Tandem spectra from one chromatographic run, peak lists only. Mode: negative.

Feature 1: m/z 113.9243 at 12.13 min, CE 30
113.924 100
97.929 34
59.012 2

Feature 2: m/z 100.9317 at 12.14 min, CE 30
100.932 100
74.023 1
73.028 2
59.012 2
58.028 2
57.033 3

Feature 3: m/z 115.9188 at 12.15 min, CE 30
115.919 100
100.924 2
99.924 31
73.028 2

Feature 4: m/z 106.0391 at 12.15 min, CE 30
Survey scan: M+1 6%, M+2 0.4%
106.039 100
65.013 20
64.018 11

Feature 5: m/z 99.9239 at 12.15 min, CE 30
99.924 100
96.836 2
67.669 3
67.665 2
57.033 1

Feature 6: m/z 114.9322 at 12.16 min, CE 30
114.932 39
99.924 100
97.929 7

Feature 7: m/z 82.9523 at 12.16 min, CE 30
82.952 100
66.957 4

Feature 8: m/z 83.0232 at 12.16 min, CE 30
83.023 100
67.722 10
66.957 42

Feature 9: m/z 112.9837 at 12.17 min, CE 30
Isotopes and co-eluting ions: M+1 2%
112.984 5
97.929 79
85.028 8
69.033 9
68.994 100

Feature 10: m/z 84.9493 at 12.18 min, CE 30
84.949 100
68.954 4
67.562 2

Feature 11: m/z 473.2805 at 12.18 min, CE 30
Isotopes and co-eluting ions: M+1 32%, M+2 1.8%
473.281 100
205.158 1

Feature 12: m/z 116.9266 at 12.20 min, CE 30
116.927 100
100.924 3
99.924 15
73.028 1

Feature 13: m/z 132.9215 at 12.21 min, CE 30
132.922 9
116.919 13
115.919 100
107.034 11
100.932 6
92.023 3
65.013 6

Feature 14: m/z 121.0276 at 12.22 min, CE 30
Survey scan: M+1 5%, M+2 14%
121.028 100
108.020 1
94.028 18
80.048 1
67.028 1
66.033 1
65.997 1

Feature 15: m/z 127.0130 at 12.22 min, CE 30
127.013 100
96.134 6
85.913 6
82.028 42
79.106 6

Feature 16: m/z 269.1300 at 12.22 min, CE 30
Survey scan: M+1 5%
269.130 100
88.039 9
62.962 94

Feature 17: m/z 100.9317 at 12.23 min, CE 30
100.932 100
74.023 1
73.028 3
67.014 1
58.028 1
57.033 1

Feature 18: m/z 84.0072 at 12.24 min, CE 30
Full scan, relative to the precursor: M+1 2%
68.954 100
57.992 3
52.959 8

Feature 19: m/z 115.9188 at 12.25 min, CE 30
115.919 100
100.924 2
99.924 29
73.028 2

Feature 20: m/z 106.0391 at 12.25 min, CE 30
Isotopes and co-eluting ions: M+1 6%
106.039 100
96.835 2
67.713 4
65.013 19
64.017 10

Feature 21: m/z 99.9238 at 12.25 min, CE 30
99.924 100
73.028 1
57.033 1

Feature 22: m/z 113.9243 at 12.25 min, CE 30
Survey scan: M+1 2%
113.924 100
97.929 29

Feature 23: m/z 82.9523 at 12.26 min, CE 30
82.952 100
66.957 4

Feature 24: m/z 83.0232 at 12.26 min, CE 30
83.023 100
66.957 44

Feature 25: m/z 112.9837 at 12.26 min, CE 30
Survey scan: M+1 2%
112.984 7
97.929 89
85.028 6
69.033 9
68.994 100

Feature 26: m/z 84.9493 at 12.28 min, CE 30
84.949 100
68.954 4

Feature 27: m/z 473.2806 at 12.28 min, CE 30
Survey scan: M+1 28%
473.281 100
205.159 1

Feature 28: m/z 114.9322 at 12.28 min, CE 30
114.932 27
99.924 100
97.929 3

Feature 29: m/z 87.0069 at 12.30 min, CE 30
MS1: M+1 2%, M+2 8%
87.007 100
68.968 5
68.965 4
59.012 4

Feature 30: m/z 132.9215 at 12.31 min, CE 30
132.921 9
116.919 12
115.919 100
107.034 10
100.932 6
92.024 3
65.013 6

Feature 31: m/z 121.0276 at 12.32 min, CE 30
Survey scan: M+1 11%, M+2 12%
121.028 100
108.020 1
95.023 1
94.028 17
80.048 1
79.028 1
67.028 1

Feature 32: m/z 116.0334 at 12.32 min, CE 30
100.924 6
99.924 100
73.028 8

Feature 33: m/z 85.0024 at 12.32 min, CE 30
85.002 100
68.954 76

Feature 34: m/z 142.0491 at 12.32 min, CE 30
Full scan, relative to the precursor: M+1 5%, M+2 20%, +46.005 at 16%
142.049 100
116.023 10
113.924 37
104.126 5
99.924 8
99.043 11
78.917 19
59.887 4
59.074 5

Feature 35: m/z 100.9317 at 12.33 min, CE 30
100.932 100
73.032 1
73.028 1
58.028 1
57.033 1

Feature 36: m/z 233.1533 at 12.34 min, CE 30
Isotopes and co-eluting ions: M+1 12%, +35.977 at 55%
233.202 1
233.153 100
233.104 1

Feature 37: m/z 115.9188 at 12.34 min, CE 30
115.919 100
100.924 1
99.924 25
73.027 2

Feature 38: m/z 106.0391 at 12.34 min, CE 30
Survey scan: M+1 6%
106.039 100
96.838 2
67.657 6
65.013 18
64.017 12

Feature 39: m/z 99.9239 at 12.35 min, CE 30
99.924 100
57.033 1

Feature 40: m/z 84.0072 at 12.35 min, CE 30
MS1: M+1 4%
68.954 100
57.992 15

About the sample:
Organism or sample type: Homo sapiens
Study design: Human colorectal cancer RKO cells stably expressing negative control or SIRT3-targeting shRNA were compared by untargeted metabolomics. Cells were treated with nicotinamide and deprived of pyruvate for 72 h to study how SIRT3 affects cell metabolism.
Sample: strain: RKO; material: colorectal cancer cells; method: negative mode, HSS T3 reversed phase; genotype: wild type (negative control shRNA); time: 72 h pyruvate deprivation; treatment: nicotinamide 10 mM for 6 h, then pyruvate deprivation
Data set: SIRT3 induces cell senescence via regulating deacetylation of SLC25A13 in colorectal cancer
